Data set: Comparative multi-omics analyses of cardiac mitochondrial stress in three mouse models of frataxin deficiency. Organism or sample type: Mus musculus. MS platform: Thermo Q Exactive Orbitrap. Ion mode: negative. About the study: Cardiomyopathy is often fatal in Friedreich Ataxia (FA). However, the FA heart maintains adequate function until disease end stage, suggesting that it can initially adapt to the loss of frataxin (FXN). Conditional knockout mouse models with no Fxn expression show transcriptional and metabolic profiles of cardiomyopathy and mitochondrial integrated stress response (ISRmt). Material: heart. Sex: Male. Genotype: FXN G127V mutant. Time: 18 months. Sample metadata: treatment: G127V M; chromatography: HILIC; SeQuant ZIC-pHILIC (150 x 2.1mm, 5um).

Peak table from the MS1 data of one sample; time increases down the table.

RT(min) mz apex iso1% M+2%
13.65 137.044 1.0e4 - -
13.65 327.114 1.0e4 - -
13.68 150.001 3.7e4 - -
13.68 306.940 2.6e4 - -
13.68 181.947 2.2e4 - -
13.68 423.022 2.0e4 - -
13.68 625.946 1.9e4 - -
13.68 276.937 1.8e4 - -
13.68 564.063 1.7e4 - -
13.68 263.976 1.6e4 - -
13.68 109.008 1.5e4 - -
13.68 100.012 1.4e4 - -
13.70 175.036 7.0e4 - -
13.70 228.996 2.8e4 - -
13.70 106.041 1.8e4 - -
13.70 135.035 1.7e4 - -
13.70 125.900 1.6e4 - -
13.70 180.041 1.4e4 - -
13.72 338.066 9.4e4 - -
13.72 272.000 2.8e4 - -
13.72 326.973 2.4e4 - -
13.72 434.851 1.7e4 - -
13.72 205.025 1.6e4 - -
13.72 177.055 1.3e4 - -
13.72 193.062 1.2e4 - -
13.72 112.056 1.1e4 - -
13.74 152.986 1.0e5 - -
13.74 261.073 3.1e4 - -
13.76 288.084 3.9e4 - -
13.76 197.057 1.6e4 - -
13.76 186.041 1.5e4 - -
13.76 182.997 1.3e4 - -
13.76 180.017 1.3e4 - -
13.76 185.057 1.0e4 - -
13.79 236.988 1.5e4 - -
13.79 209.057 1.3e4 - -
13.79 138.067 1.1e4 - -
13.81 243.062 2.0e4 - -
13.81 209.019 1.6e4 - -
13.81 117.015 1.3e4 - -
13.81 136.015 1.2e4 - -
13.81 189.040 1.2e4 - -
13.81 174.019 1.0e4 - -
13.83 709.121 9.4e4 - -
13.83 731.104 7.0e4 26 -
13.83 150.001 3.2e4 - -
13.83 829.080 3.0e4 - -
13.83 114.003 1.8e4 - -
13.83 119.025 1.5e4 - -
13.83 747.070 1.3e4 - -
13.83 198.077 1.1e4 - -
13.85 282.029 4.7e4 - -
13.85 753.084 3.7e4 - -
13.85 119.039 1.9e4 - -
13.85 851.061 1.8e4 - -
13.85 185.045 1.6e4 - -
13.85 125.047 1.5e4 - -
13.85 711.119 1.2e4 - -
13.87 306.067 9.6e4 23 -
13.87 247.057 3.6e4 - -
13.87 154.026 3.5e4 - -
13.87 649.092 1.5e4 - -
13.87 214.981 1.1e4 - -
13.90 219.051 1.4e4 - -
13.90 89.047 1.3e4 - -
13.90 193.050 1.2e4 - -
13.90 200.056 1.2e4 - -
13.90 166.062 1.2e4 - -
13.90 327.114 1.2e4 - -
13.92 190.036 5.8e4 - -
13.92 655.109 3.8e4 - -
13.92 710.124 2.4e4 - -
13.92 152.002 2.1e4 - -
13.92 119.024 1.7e4 - -
13.92 250.145 1.5e4 - -
13.92 191.010 1.2e4 - -
13.94 195.992 8.9e4 - -
13.94 338.988 1.5e4 - -
13.94 136.991 1.3e4 - -
13.96 128.031 2.2e4 - -
13.96 168.005 1.9e4 - -
13.96 403.555 1.5e4 - -
13.96 255.075 1.2e4 - -
13.96 144.992 1.1e4 - -
13.96 168.041 1.1e4 - -
13.98 154.975 3.5e4 - -
13.98 109.008 1.4e4 - -
13.98 308.057 1.4e4 - -
13.98 97.041 1.3e4 - -
13.98 159.041 1.3e4 - -
13.98 89.002 1.1e4 - -
14.01 209.030 1.1e5 - -
14.01 205.072 1.1e4 - -
14.01 203.056 1.1e4 - -
14.03 165.040 5.5e4 - -
14.03 181.014 1.3e4 - -
14.03 183.066 1.2e4 - -
14.03 320.913 1.1e4 - -
14.05 118.998 3.7e4 - -
14.05 602.090 1.7e4 - -
14.07 313.004 3.1e4 - -
14.07 206.967 1.2e4 - -
14.07 236.948 1.1e4 - -
14.07 410.880 1.1e4 - -
14.07 96.966 9.7e3 - -
14.10 303.083 2.9e4 - -
14.10 300.541 1.6e4 - -
14.10 137.072 1.5e4 - -
14.10 135.895 1.4e4 - -
14.10 252.924 1.2e4 - -
14.10 145.025 1.1e4 - -
14.10 142.996 1.0e4 - -
14.10 196.025 1.0e4 - -
14.12 236.023 6.7e4 - -
14.12 195.906 3.1e4 - -
14.12 275.088 2.2e4 - -
14.12 434.851 1.5e4 - -
14.12 125.061 1.1e4 - -
14.12 149.009 1.1e4 - -
14.12 237.098 1.1e4 - -
14.12 312.903 1.1e4 - -
14.12 199.134 1.1e4 - -
14.12 156.998 9.7e3 - -
14.14 164.994 1.7e4 - -
14.14 185.057 1.4e4 - -
14.14 235.046 1.3e4 - -
14.16 588.074 2.3e4 - -
14.16 128.018 1.8e4 - -
14.16 274.872 1.8e4 - -
14.19 332.532 8.3e4 28 -
14.19 687.050 6.6e4 - -
14.19 154.928 3.8e4 - -
14.19 709.032 1.8e4 - -
14.19 292.958 1.7e4 - -
14.19 118.969 1.7e4 - -
14.19 807.007 1.6e4 - -
14.19 785.025 1.5e4 - -
14.19 117.024 1.2e4 - -
14.21 333.029 1.8e4 - -
14.21 358.942 1.3e4 - -
14.23 100.986 1.3e4 - -
14.25 261.073 4.7e4 - -
14.25 276.940 2.1e4 - -
14.25 388.993 1.7e4 - -
14.25 667.069 1.7e4 - -
14.25 217.980 1.1e4 - -
14.28 98.966 3.5e4 - -
14.28 119.025 1.7e4 - -
14.28 128.072 1.6e4 - -
14.28 183.041 1.1e4 - -
14.28 126.905 1.1e4 - -
14.28 157.033 1.0e4 - -
14.28 184.938 1.0e4 - -
14.30 189.124 3.1e4 - -
14.30 172.958 1.8e4 - -
14.30 168.041 1.3e4 - -
14.30 89.002 1.1e4 - -
14.32 260.976 7.9e4 - -
14.32 311.049 3.9e4 - -
14.32 282.957 3.9e4 - -
14.32 387.045 3.3e4 - -
14.32 395.088 2.8e4 - -
14.32 276.940 2.5e4 - -
14.32 260.964 2.0e4 - -
14.32 328.925 1.7e4 - -
14.32 394.906 1.5e4 - -
14.32 381.009 1.4e4 - -
14.32 143.991 1.3e4 - -
14.32 185.057 1.2e4 - -
14.32 89.044 9.7e3 - -
14.34 127.034 1.4e4 - -
14.34 185.045 1.2e4 - -
14.34 250.948 1.1e4 - -
14.37 112.012 1.4e4 - -
14.39 247.057 8.2e4 - -
14.39 229.046 2.3e4 - -
14.39 272.061 1.8e4 - -
14.39 140.072 1.6e4 - -
14.39 137.044 1.4e4 - -
14.39 192.103 1.0e4 - -
14.41 210.972 2.2e4 - -
14.41 186.965 1.9e4 - -
14.43 168.981 4.1e4 - -
14.43 274.872 1.7e4 - -
14.43 193.062 1.3e4 - -
14.43 546.074 1.1e4 - -
14.46 388.008 6.8e4 - -
14.46 314.896 2.9e4 - -
14.46 336.878 2.5e4 - -
14.46 199.097 1.4e4 - -
14.46 288.950 1.4e4 - -
14.46 193.050 1.2e4 - -
14.48 354.061 1.6e4 - -
14.48 208.937 1.5e4 - -
14.50 535.084 1.1e5 45 -
14.50 166.975 1.0e5 - -
14.50 371.538 9.3e4 30 -
14.50 744.083 3.3e4 - -
14.50 292.905 1.5e4 - -
14.50 125.900 1.4e4 - -
